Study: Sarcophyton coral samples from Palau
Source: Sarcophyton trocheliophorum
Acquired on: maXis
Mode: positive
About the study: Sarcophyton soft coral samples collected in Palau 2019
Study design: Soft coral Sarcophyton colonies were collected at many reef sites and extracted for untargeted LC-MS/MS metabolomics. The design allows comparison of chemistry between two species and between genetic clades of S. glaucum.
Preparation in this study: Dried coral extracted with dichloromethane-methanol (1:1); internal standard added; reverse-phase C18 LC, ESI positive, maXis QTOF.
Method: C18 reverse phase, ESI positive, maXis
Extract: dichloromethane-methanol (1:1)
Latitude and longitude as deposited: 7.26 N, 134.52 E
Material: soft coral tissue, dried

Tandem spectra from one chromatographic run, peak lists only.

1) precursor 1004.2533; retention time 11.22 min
299.0489 (3); 356.0596 (5); 357.0508 (2); 371.0849 (2); 372.0982 (4)
373.0912 (4); 1004.2529 (100)

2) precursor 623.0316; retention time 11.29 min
269.9228 (5); 289.9315 (4); 329.9492 (5); 331.9427 (9); 333.9399 (4)
351.9494 (6); 353.9464 (5); 373.9545 (4); 393.9643 (22); 395.9575 (5)
411.9746 (5); 413.9711 (13); 415.9675 (12); 455.9827 (19); 457.9765 (6)
475.9904 (18); 477.9855 (29); 478.9789 (4); 540.0033 (91); 541.0044 (10)
558.0149 (25); 623.0316 (100)

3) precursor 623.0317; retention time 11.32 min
125.9646 (4); 289.9282 (4); 290.9152 (4); 291.9253 (4); 329.9467 (5)
331.9444 (8); 349.9559 (4); 351.9516 (8); 353.9469 (4); 393.9616 (22)
395.9615 (4); 413.9704 (14); 415.9623 (7); 455.9839 (12); 457.9792 (6)
475.9887 (19); 477.9857 (28); 478.9872 (4); 540.0051 (83); 541.0071 (7)
558.0151 (27); 623.0323 (100)

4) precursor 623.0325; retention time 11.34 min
329.9475 (5); 331.9433 (7); 351.9489 (7); 353.9494 (6); 393.9636 (20)
413.9720 (11); 415.9633 (13); 455.9823 (18); 457.9745 (5); 475.9907 (18)
477.9861 (30); 478.9926 (6); 540.0035 (90); 541.0074 (9); 558.0170 (33)
559.0214 (5); 623.0311 (100)

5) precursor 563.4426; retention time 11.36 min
133.0744 (2); 158.9410 (4); 264.2562 (5); 277.1320 (2); 279.2153 (3)
282.2619 (4); 307.1904 (12); 308.1992 (2); 309.2066 (7); 310.3026 (2)
328.3443 (2); 560.1382 (3); 560.4058 (2); 560.5174 (29); 561.1278 (5)
561.3162 (2); 561.3737 (4); 561.5190 (10); 563.4436 (100)

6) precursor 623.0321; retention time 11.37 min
125.9632 (4); 204.9556 (3); 269.9201 (3); 289.9295 (5); 329.9488 (3)
331.9427 (9); 351.9526 (8); 353.9492 (6); 373.9547 (3); 393.9618 (19)
413.9704 (8); 415.9662 (13); 455.9836 (16); 457.9766 (3); 475.9874 (18)
477.9843 (26); 478.9861 (4); 540.0034 (85); 541.0087 (14); 558.0156 (21)
559.0212 (4); 623.0316 (100)

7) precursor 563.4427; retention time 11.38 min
95.0189 (3); 105.0401 (4); 109.0714 (3); 158.9435 (3); 161.1116 (4)
226.9360 (4); 237.0909 (4); 264.2552 (5); 277.2051 (3); 279.0823 (3)
307.1931 (13); 309.2072 (7); 310.3102 (5); 560.1311 (8); 560.5157 (57)
561.1271 (8); 561.3973 (3); 561.5184 (14); 563.4434 (100)

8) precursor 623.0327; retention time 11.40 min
269.9214 (4); 287.9353 (4); 289.9310 (6); 291.9283 (5); 331.9439 (11)
351.9503 (6); 373.9533 (6); 393.9648 (17); 413.9687 (11); 415.9639 (13)
455.9831 (18); 457.9803 (6); 475.9883 (18); 477.9852 (36); 478.9867 (4)
540.0036 (76); 541.0065 (11); 558.0166 (32); 623.0331 (100)

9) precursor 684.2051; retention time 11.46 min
73.0124 (11); 149.0189 (23); 167.0322 (16); 221.0659 (30); 225.0264 (39)
226.0252 (10); 239.0783 (48); 281.0369 (20); 284.9989 (14); 299.0504 (38)
341.0075 (41); 342.0083 (17); 355.0612 (73); 356.0603 (27); 357.0554 (13)
359.0213 (100); 360.0186 (36); 361.0171 (24); 418.9886 (12); 429.0829 (48)
430.0843 (25); 431.0833 (17)

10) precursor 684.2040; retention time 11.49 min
149.0204 (32); 167.0348 (29); 221.0649 (38); 223.0401 (13); 225.0252 (35)
239.0779 (35); 281.0399 (12); 284.9969 (30); 299.0522 (17); 341.0069 (49)
343.0032 (18); 355.0623 (78); 356.0616 (24); 357.0627 (19); 359.0209 (100)
360.0179 (34); 361.0182 (31); 362.0214 (12); 415.0299 (14); 429.0814 (90)
430.0858 (22); 431.0760 (14)

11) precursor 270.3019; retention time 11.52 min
102.0986 (9); 184.1854 (5); 186.2005 (47); 187.2035 (7); 226.2357 (19)
270.3029 (100)

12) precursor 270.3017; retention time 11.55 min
156.1557 (5); 184.1810 (5); 186.2019 (36); 187.2063 (7); 226.2389 (16)
227.2448 (8); 268.1426 (4); 268.2452 (5); 270.3018 (100)

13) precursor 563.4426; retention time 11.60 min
109.0338 (2); 111.0487 (2); 121.0738 (2); 133.0729 (2); 135.0893 (2)
149.0806 (2); 158.9394 (3); 178.1114 (2); 199.1246 (2); 226.9316 (2)
264.2495 (2); 307.1899 (7); 308.1985 (2); 310.2184 (4); 332.2874 (3)
335.2093 (2); 560.1246 (4); 560.5141 (14); 561.1254 (6); 561.5240 (6)
563.4423 (100)

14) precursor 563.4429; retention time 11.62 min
81.0355 (3); 93.0354 (2); 133.0756 (2); 135.0899 (3); 137.0664 (2)
145.0777 (3); 149.0680 (4); 150.1169 (2); 191.0829 (2); 199.1265 (3)
226.9355 (2); 282.2714 (2); 285.2106 (2); 307.1942 (5); 308.1925 (2)
332.2845 (2); 560.1219 (2); 560.5185 (17); 561.1271 (5); 561.3995 (3)
561.5060 (3); 563.4426 (100)

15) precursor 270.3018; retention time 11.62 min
102.0930 (6); 186.1985 (45); 226.2353 (19); 270.3011 (100)

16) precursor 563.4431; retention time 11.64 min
90.9437 (4); 120.0596 (2); 132.0766 (2); 133.0738 (4); 145.0766 (2)
161.1140 (2); 209.0604 (2); 226.9327 (3); 264.2560 (2); 282.2667 (5)
307.1936 (4); 308.1980 (2); 560.1288 (7); 560.3904 (2); 560.5185 (20)
561.1252 (6); 561.3829 (3); 561.4514 (3); 561.4804 (3); 561.5297 (4)
563.4408 (100)

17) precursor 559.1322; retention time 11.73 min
90.9430 (7); 323.1352 (6); 557.4962 (6); 559.1298 (100)

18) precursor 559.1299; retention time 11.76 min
193.0653 (10); 293.1227 (12); 299.0478 (10); 557.3094 (8); 557.5214 (8)
559.1292 (100)

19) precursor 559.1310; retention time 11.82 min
225.0385 (9); 251.1078 (9); 307.1390 (11); 551.2229 (10); 559.1321 (100)

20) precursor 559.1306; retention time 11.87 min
123.0118 (10); 279.1418 (13); 556.2988 (9); 559.1303 (100)

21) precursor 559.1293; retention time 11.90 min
116.9665 (8); 123.0148 (9); 197.0579 (13); 286.9733 (8); 559.1314 (100)

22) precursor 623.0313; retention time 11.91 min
269.9246 (5); 289.9265 (4); 290.9158 (4); 329.9481 (4); 331.9444 (9)
351.9539 (5); 353.9503 (6); 393.9644 (18); 413.9677 (11); 415.9662 (7)
455.9809 (13); 457.9755 (4); 475.9900 (17); 477.9852 (31); 540.0029 (74)
541.0074 (11); 558.0129 (28); 559.0162 (4); 623.0325 (100)

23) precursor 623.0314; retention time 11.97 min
204.9564 (3); 269.9220 (5); 274.9216 (4); 290.9161 (4); 291.9252 (4)
311.9370 (4); 331.9455 (8); 333.9394 (4); 351.9453 (6); 373.9601 (3)
393.9639 (16); 413.9684 (11); 415.9637 (9); 455.9793 (10); 457.9769 (7)
475.9899 (15); 476.9869 (4); 477.9838 (26); 540.0039 (87); 541.0092 (7)
558.0134 (24); 623.0314 (100)

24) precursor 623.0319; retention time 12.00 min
219.0802 (4); 248.9653 (4); 269.9210 (4); 289.9271 (6); 291.9282 (4)
309.9412 (5); 331.9440 (10); 351.9519 (7); 352.9411 (5); 353.9411 (4)
373.9568 (5); 393.9613 (17); 413.9707 (11); 415.9674 (15); 455.9803 (17)
457.9808 (7); 475.9912 (17); 477.9846 (32); 540.0035 (82); 541.0052 (10)
558.0135 (25); 623.0320 (100)

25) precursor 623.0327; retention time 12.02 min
269.9225 (4); 289.9292 (6); 290.9150 (5); 309.9394 (4); 311.9343 (6)
331.9428 (13); 333.9413 (5); 351.9520 (8); 393.9632 (20); 395.9584 (5)
413.9688 (15); 415.9633 (12); 455.9824 (17); 457.9788 (5); 475.9892 (19)
477.9857 (34); 478.9861 (5); 540.0035 (92); 541.0075 (10); 558.0159 (29)
559.0206 (4); 623.0320 (100)

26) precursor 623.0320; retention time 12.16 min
125.9645 (4); 287.9352 (4); 289.9301 (6); 290.9156 (5); 291.9259 (4)
331.9434 (9); 333.9394 (4); 351.9495 (6); 393.9629 (21); 413.9701 (13)
415.9659 (13); 455.9835 (17); 457.9796 (6); 475.9906 (18); 477.9844 (33)
540.0032 (87); 541.0059 (11); 558.0141 (27); 623.0312 (100)

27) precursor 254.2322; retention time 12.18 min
97.0702 (6); 114.0978 (10); 120.0562 (6); 151.1245 (6); 196.0655 (6)
212.2184 (100); 213.2239 (14); 214.1052 (6); 215.0987 (8); 254.2353 (13)

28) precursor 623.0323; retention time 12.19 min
269.9233 (4); 289.9294 (6); 290.9143 (4); 291.9266 (4); 329.9485 (4)
331.9444 (10); 333.9388 (4); 351.9512 (7); 393.9636 (19); 413.9696 (13)
415.9670 (12); 455.9825 (16); 457.9787 (6); 475.9903 (18); 477.9857 (30)
540.0037 (86); 541.0079 (9); 558.0148 (27); 623.0316 (100)

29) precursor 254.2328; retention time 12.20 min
69.0351 (5); 72.0448 (5); 83.0541 (18); 95.0552 (10); 100.0780 (8)
198.0854 (5); 210.2069 (11); 212.2183 (100); 213.2211 (11); 254.2324 (23)

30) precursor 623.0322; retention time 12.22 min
289.9299 (4); 331.9440 (7); 351.9510 (5); 393.9634 (13); 413.9693 (9)
415.9664 (8); 455.9826 (12); 457.9796 (4); 475.9890 (13); 477.9856 (24)
540.0037 (70); 541.0070 (8); 558.0152 (22); 623.0317 (100)

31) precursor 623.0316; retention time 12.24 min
289.9307 (5); 290.9146 (3); 331.9434 (9); 351.9504 (7); 353.9465 (4)
373.9565 (3); 393.9630 (18); 395.9578 (4); 413.9708 (12); 415.9666 (10)
455.9830 (15); 457.9779 (5); 475.9884 (17); 477.9854 (30); 540.0037 (85)
541.0057 (10); 558.0153 (27); 623.0317 (100)

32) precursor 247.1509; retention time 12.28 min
83.0263 (4); 107.0297 (13); 116.9480 (2); 124.0592 (100); 125.0614 (3)
135.9435 (3); 148.0612 (18); 149.0661 (3); 161.0770 (2); 165.0908 (9)
189.0901 (4); 194.8559 (2)
